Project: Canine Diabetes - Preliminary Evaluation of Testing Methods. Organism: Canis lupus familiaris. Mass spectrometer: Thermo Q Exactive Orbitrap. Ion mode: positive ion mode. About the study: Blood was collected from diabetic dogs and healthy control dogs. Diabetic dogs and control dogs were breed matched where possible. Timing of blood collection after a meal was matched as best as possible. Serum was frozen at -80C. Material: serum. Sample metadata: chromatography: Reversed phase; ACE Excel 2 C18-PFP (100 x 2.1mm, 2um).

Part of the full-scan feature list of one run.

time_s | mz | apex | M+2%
381 | 328.138 | 3.7e5 | -
382 | 161.092 | 3.5e5 | -
382 | 167.056 | 2.0e5 | -
382 | 88.076 | 2.3e5 | -
383 | 188.070 | 2.0e5 | -
384 | 222.079 | 2.1e5 | -
384 | 216.122 | 7.8e5 | -
386 | 146.117 | 1.3e6 | -
386 | 98.984 | 3.5e5 | -
386 | 123.080 | 3.6e5 | -
386 | 185.626 | 1.9e5 | -
387 | 211.107 | 1.9e5 | -
388 | 180.101 | 1.8e5 | -
388 | 144.102 | 3.8e5 | -
388 | 192.065 | 1.1e6 | -
388 | 136.076 | 3.3e5 | -
389 | 115.039 | 2.1e5 | -
390 | 89.507 | 6.4e5 | -
390 | 241.092 | 2.5e5 | -
391 | 157.083 | 9.9e5 | -
393 | 100.029 | 3.3e5 | -
393 | 252.122 | 4.0e5 | -
393 | 208.100 | 5.8e5 | -
396 | 89.507 | 7.0e5 | -
396 | 194.117 | 1.3e6 | -
396 | 287.073 | 3.4e5 | -
397 | 144.102 | 6.7e5 | -
397 | 125.107 | 2.1e5 | -
397 | 219.711 | 1.3e6 | -
397 | 119.049 | 3.9e5 | -
397 | 99.080 | 2.3e5 | -
397 | 128.054 | 1.9e5 | -
397 | 220.117 | 1.4e6 | -
397 | 150.049 | 2.3e5 | -
397 | 170.562 | 1.7e5 | -
397 | 158.081 | 7.0e5 | -
398 | 134.045 | 2.3e5 | -
398 | 212.149 | 1.2e6 | -
398 | 126.044 | 2.3e5 | -
398 | 279.074 | 2.1e5 | -
398 | 137.552 | 1.7e5 | -
399 | 221.091 | 5.0e5 | -
399 | 262.164 | 5.2e5 | -
400 | 146.060 | 2.9e5 | -
400 | 151.039 | 1.8e5 | -
400 | 137.046 | 1.9e5 | -
401 | 99.014 | 3.1e5 | -
401 | 99.512 | 4.1e5 | -
401 | 190.143 | 1.7e5 | -
402 | 146.117 | 6.5e5 | -
402 | 144.102 | 6.8e5 | -
402 | 224.125 | 2.4e5 | -
403 | 88.039 | 2.3e5 | -
403 | 208.163 | 2.1e5 | -
403 | 216.123 | 1.4e6 | -
403 | 283.103 | 5.2e5 | -
404 | 305.085 | 8.0e5 | -
404 | 151.061 | 4.9e5 | -
404 | 367.149 | 2.2e5 | -
404 | 227.102 | 3.0e5 | -
404 | 146.081 | 3.2e5 | -
404 | 206.206 | 2.8e5 | -
404 | 100.076 | 2.1e5 | -
405 | 133.544 | 1.7e5 | -
405 | 233.091 | 3.1e5 | -
406 | 231.083 | 4.6e5 | -
406 | 209.101 | 3.3e5 | -
407 | 189.123 | 3.4e5 | -
408 | 237.086 | 1.1e6 | -
408 | 138.091 | 9.9e5 | -
408 | 286.103 | 4.3e5 | -
408 | 154.061 | 3.3e5 | -
408 | 88.076 | 2.3e5 | -
409 | 180.159 | 2.5e5 | -
409 | 152.128 | 2.2e5 | -
409 | 231.170 | 2.7e5 | -
410 | 89.507 | 7.9e5 | -
410 | 353.196 | 5.0e5 | -
411 | 221.091 | 1.0e6 | 3
411 | 143.039 | 4.5e5 | -
411 | 191.081 | 3.2e5 | -
411 | 77.999 | 1.8e5 | -
411 | 243.073 | 1.8e5 | -
411 | 175.086 | 1.7e5 | -
411 | 89.507 | 7.6e5 | -
411 | 193.097 | 2.6e5 | -
412 | 122.096 | 2.4e5 | -
412 | 214.143 | 1.8e5 | -
413 | 382.170 | 8.0e5 | 3
413 | 210.562 | 6.8e5 | -
413 | 251.077 | 6.7e5 | -
413 | 220.117 | 6.4e5 | -
413 | 273.059 | 4.9e5 | -
413 | 231.075 | 2.3e5 | -
413 | 137.046 | 2.5e5 | -
413 | 210.112 | 2.1e5 | -
414 | 111.044 | 4.8e5 | -
415 | 129.055 | 4.0e5 | -
415 | 230.138 | 2.7e5 | -
415 | 141.807 | 2.0e5 | -
